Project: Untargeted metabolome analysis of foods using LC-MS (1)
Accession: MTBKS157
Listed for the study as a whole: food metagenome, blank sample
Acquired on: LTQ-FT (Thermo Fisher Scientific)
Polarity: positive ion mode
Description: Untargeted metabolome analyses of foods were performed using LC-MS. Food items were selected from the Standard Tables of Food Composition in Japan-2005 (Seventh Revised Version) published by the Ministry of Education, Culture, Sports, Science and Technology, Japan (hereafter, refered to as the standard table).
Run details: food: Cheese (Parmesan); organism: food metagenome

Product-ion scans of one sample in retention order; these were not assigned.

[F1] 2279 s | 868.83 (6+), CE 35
#m/z	INTENSITY
1017.26	1.000
994.72	0.896
810.56	0.616
1073.12	0.549
1001.46	0.461
803.17	0.431
962.63	0.380
682.79	0.343
1017.95	0.287
1911.67	0.274
1956.09	0.273
991.38	0.256
858.37	0.244
990.52	0.235
811.68	0.229
1045.53	0.223
933.92	0.221
848.09	0.197

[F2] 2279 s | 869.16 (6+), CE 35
#m/z	INTENSITY
1987.43	1.000
1017.43	0.916
1958.10	0.740
994.93	0.724
810.59	0.645
854.89	0.421
990.42	0.418
803.07	0.404
1001.90	0.373
962.35	0.343
858.56	0.318
682.77	0.294
1072.81	0.292
923.65	0.278
1922.46	0.270
811.66	0.269
1115.85	0.266
1013.61	0.256

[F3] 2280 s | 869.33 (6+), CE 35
#m/z	INTENSITY
994.83	1.000
1017.47	0.870
1001.53	0.554
810.51	0.511
962.74	0.486
1992.47	0.471
1073.10	0.375
1045.53	0.324
1100.92	0.305
1939.62	0.298
803.50	0.277
682.70	0.270
934.47	0.265
811.60	0.265
858.46	0.252
838.69	0.234
1002.38	0.210
1070.63	0.208

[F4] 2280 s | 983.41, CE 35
#m/z	INTENSITY
944.27	1.000
958.17	0.810
892.44	0.480
970.12	0.239
939.03	0.196
893.15	0.188
964.78	0.184
971.29	0.184
925.36	0.181
914.10	0.175
951.41	0.174

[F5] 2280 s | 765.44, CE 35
#m/z	INTENSITY
745.55	1.000
743.03	0.543
734.53	0.423
753.98	0.251
755.26	0.236
732.76	0.221
726.82	0.209
708.46	0.205
752.88	0.195
712.68	0.172
748.50	0.142

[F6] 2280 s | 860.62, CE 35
#m/z	INTENSITY
848.94	1.000
832.77	0.591
826.36	0.533
838.44	0.369
814.43	0.306
846.57	0.277
791.93	0.226
840.80	0.211
777.79	0.196

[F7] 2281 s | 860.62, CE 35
#m/z	INTENSITY
838.48	1.000
848.62	0.854
846.38	0.763
826.42	0.723
832.51	0.595
814.54	0.557
833.35	0.526
780.97	0.421
791.88	0.375
829.99	0.340
847.62	0.297
842.60	0.289
735.59	0.283

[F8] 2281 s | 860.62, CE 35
#m/z	INTENSITY
838.44	1.000
832.37	0.792
830.20	0.750
846.37	0.650
826.15	0.644
848.72	0.607
814.62	0.583
847.79	0.424
826.87	0.400
735.44	0.367
816.02	0.340
667.60	0.329
777.74	0.322

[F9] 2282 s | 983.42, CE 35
#m/z	INTENSITY
958.23	1.000
944.24	0.735
892.44	0.511
829.69	0.449
951.08	0.400
960.59	0.395
965.56	0.357
948.68	0.335
968.84	0.281
941.55	0.269
938.95	0.252

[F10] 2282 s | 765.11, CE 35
#m/z	INTENSITY
745.59	1.000
734.99	0.389
742.61	0.358
714.32	0.268
743.76	0.231
753.23	0.175
729.31	0.174
748.26	0.160
755.39	0.153
735.80	0.148
722.81	0.146
724.65	0.144

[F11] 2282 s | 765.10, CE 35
#m/z	INTENSITY
740.97	1.000
752.90	0.687
745.37	0.629
726.91	0.629
714.38	0.584
734.70	0.571
754.30	0.543
732.34	0.497
747.75	0.467
746.01	0.446
712.92	0.430
735.40	0.392
724.07	0.367

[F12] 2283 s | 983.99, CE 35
#m/z	INTENSITY
958.38	1.000
944.26	0.933
892.63	0.731
971.47	0.560
949.15	0.451
951.23	0.414
829.57	0.321
960.60	0.273

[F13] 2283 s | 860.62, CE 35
#m/z	INTENSITY
833.02	1.000
838.57	0.993
830.67	0.925
848.16	0.853
826.29	0.798
849.09	0.659
814.66	0.593
792.05	0.399
846.38	0.387
823.88	0.315
835.21	0.292
279.15	0.277

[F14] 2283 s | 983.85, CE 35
#m/z	INTENSITY
944.13	1.000
892.57	0.905
829.83	0.489
951.20	0.420
971.16	0.399
958.23	0.372
969.15	0.356
949.05	0.338
942.18	0.320

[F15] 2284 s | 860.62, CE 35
#m/z	INTENSITY
826.39	1.000
848.79	0.725
846.38	0.599
832.42	0.497
838.39	0.323
847.80	0.306
735.13	0.281
814.48	0.261
833.34	0.258
844.64	0.256
839.06	0.238
820.87	0.238
830.95	0.233

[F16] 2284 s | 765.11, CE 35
#m/z	INTENSITY
745.57	1.000
734.72	0.577
742.89	0.301
714.32	0.288
747.48	0.227
752.40	0.208
755.02	0.203
692.80	0.201
728.80	0.187
740.28	0.172
735.42	0.163
680.70	0.148

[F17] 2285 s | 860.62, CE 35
#m/z	INTENSITY
826.32	1.000
846.40	0.822
849.11	0.657
838.62	0.634
832.54	0.541
845.06	0.413
814.81	0.405
807.73	0.348
847.98	0.330
827.01	0.321
821.77	0.298

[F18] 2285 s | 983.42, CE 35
#m/z	INTENSITY
944.15	1.000
951.41	0.515
892.37	0.484
948.45	0.428
969.21	0.427
958.00	0.370
949.48	0.341
938.38	0.311
895.87	0.270
939.64	0.264

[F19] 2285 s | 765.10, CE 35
#m/z	INTENSITY
745.52	1.000
726.68	0.433
734.76	0.351
743.09	0.350
754.46	0.254
741.19	0.220
739.53	0.199
743.94	0.183
692.43	0.183
737.17	0.177
279.06	0.174
742.08	0.166

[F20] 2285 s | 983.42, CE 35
#m/z	INTENSITY
892.51	1.000
944.29	0.834
951.49	0.777
966.02	0.589
957.94	0.541
829.73	0.392
945.49	0.375
938.96	0.363
949.74	0.312
893.26	0.297
969.49	0.293

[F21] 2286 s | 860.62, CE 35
#m/z	INTENSITY
826.43	1.000
849.09	0.696
838.65	0.545
832.48	0.350
830.91	0.326
847.77	0.309
846.55	0.287
842.35	0.282
840.70	0.255
780.69	0.239

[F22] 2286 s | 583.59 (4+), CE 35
#m/z	INTENSITY
667.89	1.000
761.84	0.891
810.53	0.765
1961.42	0.698
406.00	0.692
710.84	0.409
668.61	0.404
811.57	0.356
660.76	0.334
1930.92	0.301
533.45	0.300
1996.92	0.277
498.90	0.254
739.24	0.226
550.45	0.163
596.58	0.162
713.45	0.158
1968.78	0.153

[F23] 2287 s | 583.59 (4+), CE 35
#m/z	INTENSITY
667.92	1.000
405.93	0.667
810.57	0.665
761.75	0.640
668.69	0.509
1989.14	0.412
711.08	0.411
533.44	0.355
811.53	0.341
1986.81	0.327
739.26	0.263
660.86	0.241
499.04	0.192
762.70	0.179
1906.66	0.173
1968.99	0.168
596.61	0.166
550.45	0.165

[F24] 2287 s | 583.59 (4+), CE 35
#m/z	INTENSITY
761.82	1.000
667.77	0.996
810.58	0.864
405.96	0.858
668.42	0.740
1987.17	0.422
533.43	0.408
710.78	0.369
811.55	0.340
1966.29	0.337
596.67	0.273
1914.67	0.245
1896.46	0.238
660.49	0.205
739.04	0.205
550.38	0.198
498.97	0.191
739.67	0.189

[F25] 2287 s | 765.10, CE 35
#m/z	INTENSITY
745.54	1.000
735.10	0.530
740.72	0.351
743.36	0.310
714.45	0.280
742.65	0.265
692.70	0.264

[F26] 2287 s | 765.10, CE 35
#m/z	INTENSITY
745.47	1.000
726.71	0.501
732.72	0.393
737.50	0.336
744.53	0.329
734.89	0.327
746.44	0.299
728.58	0.288

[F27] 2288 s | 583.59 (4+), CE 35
#m/z	INTENSITY
668.14	1.000
761.81	0.572
810.58	0.549
405.96	0.515
710.88	0.284
1970.09	0.237
811.53	0.224
533.45	0.222
1999.52	0.211
596.75	0.211
1967.31	0.189
1956.27	0.176
1994.01	0.162
660.70	0.158
1996.79	0.145
498.84	0.137
739.73	0.129
550.42	0.123

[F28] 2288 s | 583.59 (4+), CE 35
#m/z	INTENSITY
1946.17	1.000
667.89	0.525
810.56	0.460
405.98	0.449
1992.96	0.370
668.56	0.369
761.82	0.368
1918.32	0.299
710.87	0.271
1984.67	0.248
1926.34	0.239
533.55	0.228
1979.24	0.220
1981.65	0.178
811.52	0.163
1974.63	0.163
1982.52	0.163
762.76	0.159

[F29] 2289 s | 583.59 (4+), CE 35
#m/z	INTENSITY
667.91	1.000
810.54	0.723
761.80	0.688
405.81	0.519
1997.55	0.441
668.58	0.347
710.83	0.345
406.43	0.269
739.22	0.266
811.54	0.250
1998.76	0.237
533.40	0.229
596.64	0.223
550.42	0.187
498.81	0.183
660.53	0.164
1990.03	0.117
713.49	0.112

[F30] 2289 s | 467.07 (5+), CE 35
#m/z	INTENSITY
566.21	1.000
533.48	0.730
405.96	0.395
668.02	0.375
668.65	0.223
1979.69	0.180
810.61	0.134
595.06	0.131
550.49	0.126
1936.42	0.113
457.72	0.106
439.58	0.092
713.54	0.085
567.13	0.081
374.59	0.079
451.32	0.078
381.52	0.069
660.63	0.064

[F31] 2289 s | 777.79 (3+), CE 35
#m/z	INTENSITY
1001.89	1.000
1001.18	0.681
810.60	0.335
1978.23	0.269
710.92	0.244
762.21	0.243
761.55	0.227
811.60	0.125
1975.44	0.086
1994.13	0.084
1998.80	0.079
704.96	0.074
1859.21	0.063
923.60	0.061
1022.73	0.061
739.30	0.052
992.55	0.049
952.89	0.047

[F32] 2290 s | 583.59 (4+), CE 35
#m/z	INTENSITY
667.92	1.000
1987.23	0.956
405.96	0.860
1989.65	0.786
1952.17	0.745
810.61	0.672
761.67	0.668
1882.37	0.512
1948.89	0.482
668.63	0.429
1968.37	0.392
710.75	0.342
1923.29	0.316
533.39	0.308
1981.55	0.303
811.71	0.297
1984.17	0.287
1888.11	0.275

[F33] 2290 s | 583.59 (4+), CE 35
#m/z	INTENSITY
667.95	1.000
405.99	0.563
810.57	0.498
668.71	0.316
761.58	0.295
762.20	0.290
533.52	0.283
710.72	0.217
811.54	0.206
1957.77	0.174
660.78	0.158
498.87	0.151
596.62	0.146
713.57	0.144
739.05	0.113
727.47	0.113
1999.43	0.108
739.66	0.108

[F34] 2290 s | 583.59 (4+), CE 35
#m/z	INTENSITY
668.16	1.000
761.78	0.701
810.56	0.595
405.92	0.592
710.85	0.345
533.43	0.224
660.74	0.196
596.68	0.185
739.29	0.183
811.56	0.169
667.43	0.145
550.49	0.139
713.53	0.139
498.90	0.130
508.42	0.100
727.36	0.084
1998.14	0.082
705.16	0.074

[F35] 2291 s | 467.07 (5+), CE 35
#m/z	INTENSITY
566.25	1.000
533.52	0.787
1988.45	0.386
667.97	0.373
405.96	0.366
1961.93	0.203
668.63	0.179
550.48	0.175
381.50	0.132
439.71	0.117
595.10	0.114
1963.94	0.114
458.02	0.095
1969.05	0.090
810.65	0.088
557.34	0.086
551.59	0.086
510.38	0.082

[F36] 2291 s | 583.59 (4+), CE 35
#m/z	INTENSITY
668.36	1.000
667.74	0.816
406.01	0.765
761.90	0.702
810.57	0.644
710.77	0.375
533.19	0.301
811.58	0.300
739.24	0.264
596.79	0.261
660.75	0.261
1959.89	0.233
498.95	0.214
1970.20	0.164
1991.72	0.161
1918.56	0.160
1980.38	0.156
1935.80	0.149

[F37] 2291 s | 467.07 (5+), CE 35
#m/z	INTENSITY
566.21	1.000
533.41	0.562
667.93	0.366
1999.59	0.312
405.77	0.303
1968.00	0.256
1962.21	0.254
1953.51	0.199
668.76	0.141
1944.21	0.140
406.47	0.139
1982.40	0.136
1993.96	0.115
1971.84	0.111
457.85	0.101
660.87	0.101
810.62	0.100
381.55	0.099

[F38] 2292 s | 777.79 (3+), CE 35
#m/z	INTENSITY
1001.45	1.000
761.81	0.266
1002.28	0.221
810.53	0.206
710.82	0.153
811.54	0.079
705.20	0.058
1987.20	0.056
1191.74	0.044
667.83	0.041
923.61	0.039
1065.71	0.038
762.65	0.036
660.71	0.031
1853.34	0.029
1973.16	0.029
1976.24	0.028
924.70	0.026

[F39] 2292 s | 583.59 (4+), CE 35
#m/z	INTENSITY
667.82	1.000
668.55	0.834
810.52	0.604
405.81	0.574
761.58	0.468
762.35	0.406
710.78	0.340
1928.37	0.306
1925.74	0.305
533.50	0.301
406.45	0.253
498.99	0.246
739.39	0.241
1982.80	0.228
660.80	0.218
811.56	0.211
1948.43	0.195
596.71	0.187

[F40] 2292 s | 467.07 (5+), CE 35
#m/z	INTENSITY
566.20	1.000
533.40	0.714
668.07	0.375
1947.11	0.334
405.99	0.328
1950.63	0.259
1968.50	0.196
1981.87	0.150
550.48	0.143
439.46	0.124
1990.41	0.122
1993.02	0.112
594.96	0.106
810.60	0.105
1883.58	0.104
1831.77	0.097
660.62	0.087
551.30	0.080

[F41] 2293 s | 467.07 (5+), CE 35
#m/z	INTENSITY
566.28	1.000
1934.62	0.710
533.31	0.669
1966.01	0.542
406.00	0.445
668.08	0.428
1998.12	0.342
1978.79	0.335
533.94	0.321
1999.62	0.214
1952.43	0.207
457.77	0.169
439.58	0.142
550.52	0.136
1960.42	0.125
499.07	0.120
668.86	0.110
551.47	0.102

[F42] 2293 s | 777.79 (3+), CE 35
#m/z	INTENSITY
1001.47	1.000
761.79	0.305
1960.46	0.278
1002.29	0.223
810.53	0.215
710.87	0.162
1886.43	0.100
1980.00	0.071
811.58	0.068
923.60	0.053
1975.07	0.049
705.07	0.046
762.64	0.042
1065.95	0.035
1065.20	0.032
855.49	0.030
1022.69	0.030
1969.69	0.028

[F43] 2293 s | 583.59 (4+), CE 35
#m/z	INTENSITY
668.20	1.000
810.55	0.573
405.84	0.530
762.15	0.467
1996.56	0.321
761.48	0.297
710.81	0.286
1989.88	0.282
667.58	0.271
533.35	0.250
1981.06	0.237
739.34	0.230
811.58	0.224
1843.28	0.187
1994.84	0.177
1901.13	0.152
499.00	0.147
406.57	0.145

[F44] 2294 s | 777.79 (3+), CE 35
#m/z	INTENSITY
1001.50	1.000
1002.36	0.369
761.72	0.296
810.53	0.277
1958.98	0.211
1991.80	0.160
1956.15	0.111
711.19	0.102
811.57	0.092
1995.42	0.086
705.26	0.075
1949.54	0.060
1914.42	0.058
923.64	0.057
762.65	0.055
710.49	0.053
1999.37	0.053
1065.55	0.046

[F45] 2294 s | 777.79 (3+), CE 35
#m/z	INTENSITY
1001.43	1.000
761.76	0.290
810.55	0.242
1976.82	0.155
1959.73	0.150
710.73	0.139
1998.68	0.111
1986.04	0.095
1962.98	0.080
923.65	0.070
704.93	0.050
811.56	0.046
1022.71	0.041
1002.28	0.040
1986.96	0.036
1065.60	0.034
1191.76	0.030
952.80	0.030

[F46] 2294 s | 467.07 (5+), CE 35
#m/z	INTENSITY
533.44	1.000
566.20	0.986
668.13	0.566
405.82	0.327
1997.63	0.292
1965.16	0.181
1958.53	0.181
1884.57	0.163
1988.10	0.157
550.49	0.150
1979.07	0.142
381.51	0.107
406.48	0.105
1966.26	0.104
439.73	0.101
810.55	0.101
441.51	0.094
1993.58	0.091

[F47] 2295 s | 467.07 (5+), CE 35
#m/z	INTENSITY
566.22	1.000
533.42	0.833
668.08	0.636
405.97	0.397
457.78	0.164
1975.95	0.150
550.47	0.140
439.67	0.114
1930.87	0.103
595.07	0.098
1863.48	0.094
810.56	0.089
381.56	0.087
567.07	0.087
551.39	0.082
1936.75	0.072
713.48	0.068
1866.56	0.068

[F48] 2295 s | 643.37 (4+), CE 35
#m/z	INTENSITY
588.12	1.000
881.44	0.752
810.56	0.739
405.97	0.448
811.53	0.257
739.21	0.226
550.48	0.215
578.75	0.200
1994.78	0.190
726.57	0.176
667.55	0.168
882.32	0.165
668.51	0.154
1970.29	0.143
582.15	0.128
778.49	0.118
710.77	0.118
872.59	0.108

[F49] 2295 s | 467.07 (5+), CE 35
#m/z	INTENSITY
566.29	1.000
533.46	0.677
668.01	0.325
405.80	0.243
1979.44	0.167
668.77	0.156
550.43	0.106
406.51	0.100
1998.36	0.098
439.68	0.098
551.32	0.087
1973.52	0.083
1951.17	0.074
810.50	0.073
451.41	0.072
457.72	0.072
374.51	0.068
381.50	0.066

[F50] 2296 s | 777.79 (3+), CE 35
#m/z	INTENSITY
1001.43	1.000
810.57	0.224
761.50	0.202
710.70	0.122
1974.15	0.119
762.15	0.096
1961.52	0.093
811.66	0.057
1968.19	0.054
923.60	0.052
1927.82	0.043
1997.97	0.040
739.19	0.037
704.90	0.037
1022.63	0.034
667.76	0.031
1977.80	0.028
952.99	0.026

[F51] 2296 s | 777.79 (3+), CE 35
#m/z	INTENSITY
1001.43	1.000
1002.37	0.367
761.75	0.306
810.58	0.254
710.86	0.175
811.64	0.111
762.63	0.075
705.21	0.070
1996.19	0.059
1988.14	0.056
923.62	0.048
1977.05	0.044
1022.63	0.040
1775.50	0.037
924.61	0.036
1065.51	0.035
668.34	0.034
660.72	0.032

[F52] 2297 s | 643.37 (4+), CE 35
#m/z	INTENSITY
588.14	1.000
881.39	0.871
810.56	0.662
405.95	0.491
726.47	0.300
811.58	0.295
882.25	0.289
1927.84	0.265
778.60	0.246
667.58	0.223
550.52	0.183
687.65	0.176
761.74	0.154
582.28	0.150
739.17	0.150
1994.28	0.125
1990.84	0.095
739.98	0.093

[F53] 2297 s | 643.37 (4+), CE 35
#m/z	INTENSITY
588.15	1.000
881.39	0.656
810.57	0.574
406.01	0.464
726.54	0.320
811.54	0.292
1976.19	0.262
1964.84	0.248
1971.75	0.233
667.56	0.230
778.62	0.204
1987.95	0.199
578.87	0.181
882.18	0.174
1980.92	0.158
739.22	0.157
1983.30	0.141
713.61	0.139

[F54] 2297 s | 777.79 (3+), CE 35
#m/z	INTENSITY
1001.45	1.000
761.72	0.244
810.58	0.207
710.70	0.116
1841.05	0.067
704.91	0.064
1065.68	0.049
923.73	0.045
811.60	0.044
1191.70	0.034
1946.98	0.032
992.40	0.030
766.28	0.025
739.09	0.024
752.99	0.023
660.78	0.023
696.12	0.021
739.88	0.021

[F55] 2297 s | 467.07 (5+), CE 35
#m/z	INTENSITY
566.27	1.000
533.46	0.661
668.44	0.297
405.78	0.220
1956.82	0.211
667.74	0.187
406.50	0.151
550.50	0.133
810.66	0.126
439.64	0.107
557.48	0.104
457.98	0.093
1934.02	0.086
381.64	0.085
1869.63	0.084
660.85	0.084
1999.88	0.079
1956.19	0.067

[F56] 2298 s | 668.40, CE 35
#m/z	INTENSITY
555.40	1.000
522.42	0.719
650.47	0.578
458.30	0.461
504.42	0.338
421.37	0.293
440.34	0.148
478.36	0.131
651.42	0.120
393.34	0.110
308.34	0.077
649.80	0.070
632.43	0.061
494.44	0.058
633.43	0.054
312.28	0.044
537.40	0.043
248.19	0.040

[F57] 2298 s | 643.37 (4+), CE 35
#m/z	INTENSITY
588.05	1.000
881.34	0.773
810.56	0.695
405.94	0.451
726.55	0.375
1996.85	0.326
811.66	0.255
882.25	0.224
1930.60	0.197
739.04	0.188
687.55	0.180
550.38	0.170
1966.31	0.169
761.74	0.159
667.55	0.150
1940.10	0.130
778.11	0.129
1982.08	0.126

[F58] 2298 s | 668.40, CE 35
#m/z	INTENSITY
555.39	1.000
522.39	0.737
650.44	0.627
458.34	0.415
504.39	0.335
421.30	0.310
478.40	0.157
651.43	0.117
393.39	0.110
440.30	0.106
308.27	0.103
632.50	0.067
312.25	0.046
494.52	0.046
248.23	0.046
537.32	0.044
656.87	0.029
230.05	0.022

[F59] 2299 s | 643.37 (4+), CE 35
#m/z	INTENSITY
1997.68	1.000
588.09	0.994
881.37	0.807
1981.98	0.752
810.57	0.686
726.48	0.607
405.95	0.507
1934.05	0.387
882.45	0.340
811.50	0.334
1993.22	0.321
1994.95	0.275
1914.55	0.254
550.36	0.249
739.68	0.214
578.66	0.211
738.95	0.188
713.62	0.183

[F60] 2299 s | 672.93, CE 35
#m/z	INTENSITY
642.30	1.000
662.95	0.078
660.44	0.064
620.11	0.052
647.52	0.051
639.40	0.048
